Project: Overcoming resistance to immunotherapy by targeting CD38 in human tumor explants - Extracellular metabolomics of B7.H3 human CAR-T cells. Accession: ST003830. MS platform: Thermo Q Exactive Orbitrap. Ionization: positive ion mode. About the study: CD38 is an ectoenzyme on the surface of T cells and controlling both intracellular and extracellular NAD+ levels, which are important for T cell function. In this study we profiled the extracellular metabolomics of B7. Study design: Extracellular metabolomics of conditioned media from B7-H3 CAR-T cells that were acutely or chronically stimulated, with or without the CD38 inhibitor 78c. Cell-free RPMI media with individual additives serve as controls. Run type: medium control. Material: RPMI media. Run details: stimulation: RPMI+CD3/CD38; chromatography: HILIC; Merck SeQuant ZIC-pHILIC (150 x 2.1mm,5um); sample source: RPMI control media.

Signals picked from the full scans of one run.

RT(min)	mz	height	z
5.62	102.091	3.2e5	-
5.62	230.114	3.0e5	-
5.64	142.087	2.8e5	-
5.66	200.092	3.6e5	-
5.66	314.107	3.4e5	-
5.68	307.114	2.2e6	1
5.68	526.222	6.5e5	-
5.68	151.144	4.3e5	-
5.68	239.176	3.0e5	-
5.68	172.097	2.6e5	-
5.70	158.081	1.2e6	-
5.70	320.134	1.0e6	-
5.70	275.124	2.9e5	-
5.70	85.028	2.9e5	-
5.70	207.077	2.8e5	-
5.72	200.165	3.0e6	1
5.72	239.139	1.8e6	-
5.72	370.234	1.5e6	-
5.72	286.140	6.3e5	-
5.72	166.098	4.1e5	-
5.72	244.154	3.8e5	-
5.72	188.092	3.2e5	-
5.72	109.101	2.9e5	-
5.72	280.139	2.8e5	-
5.72	226.180	2.7e5	-
5.74	134.118	1.8e6	-
5.74	124.087	1.4e6	-
5.74	194.085	1.2e6	-
5.74	395.127	7.4e5	-
5.74	202.119	5.6e5	-
5.74	276.090	4.9e5	-
5.74	358.197	4.1e5	-
5.74	176.092	3.5e5	-
5.74	289.055	3.5e5	-
5.74	186.160	3.2e5	-
5.74	168.138	3.0e5	-
5.74	214.099	2.9e5	-
5.74	155.107	2.7e5	-
5.74	230.066	2.7e5	-
5.74	186.149	2.6e5	-
5.76	207.124	3.3e5	-
5.76	116.107	3.2e5	-
5.76	198.113	2.8e5	-
5.78	204.113	5.3e5	-
5.78	687.214	5.0e5	-
5.78	186.076	4.7e5	-
5.78	128.107	4.7e5	-
5.78	204.133	4.1e5	-
5.78	114.055	3.8e5	-
5.78	217.119	3.3e5	-
5.78	220.082	2.9e5	-
5.80	112.051	1.8e6	-
5.80	170.118	3.2e5	-
5.80	87.103	3.1e5	-
5.80	283.122	3.0e5	-
5.80	178.123	2.9e5	-
5.80	232.082	2.7e5	-
5.80	129.105	2.6e5	-
5.82	160.097	9.1e5	-
5.82	73.076	4.5e5	-
5.82	132.066	3.9e5	-
5.82	168.077	3.6e5	-
5.82	158.093	3.2e5	-
5.82	303.228	3.0e5	-
5.82	164.067	3.0e5	-
5.85	106.086	1.3e6	-
5.87	193.155	2.0e6	-
5.87	132.144	1.8e6	-
5.87	350.182	1.8e6	-
5.87	132.085	1.1e6	-
5.87	86.105	3.3e5	-
5.87	279.159	2.8e5	-
5.89	86.118	7.2e5	-
5.89	304.150	5.8e5	-
5.89	527.226	3.3e5	-
5.91	416.261	8.0e5	1
5.91	326.192	6.6e5	-
5.91	134.102	4.4e5	-
5.91	794.547	2.8e5	-
5.93	86.099	2.0e6	-
5.93	176.140	8.2e5	-
5.93	223.165	6.6e5	-
5.93	86.105	3.1e5	-
5.95	231.098	2.1e6	-
5.95	132.141	1.3e6	-
5.95	84.081	3.9e5	-
5.97	176.066	2.4e6	-
5.97	132.062	2.4e6	-
5.97	118.092	1.9e6	-
5.97	80.050	1.1e6	-
5.97	118.076	6.8e5	-
5.97	202.180	4.3e5	-
5.97	210.079	3.1e5	-
5.99	132.110	1.6e6	-
5.99	115.076	7.7e5	-
5.99	100.076	3.2e5	-
6.01	118.081	2.0e6	-
6.01	132.119	1.1e6	-
6.01	118.101	7.6e5	-
6.03	118.052	1.8e6	-
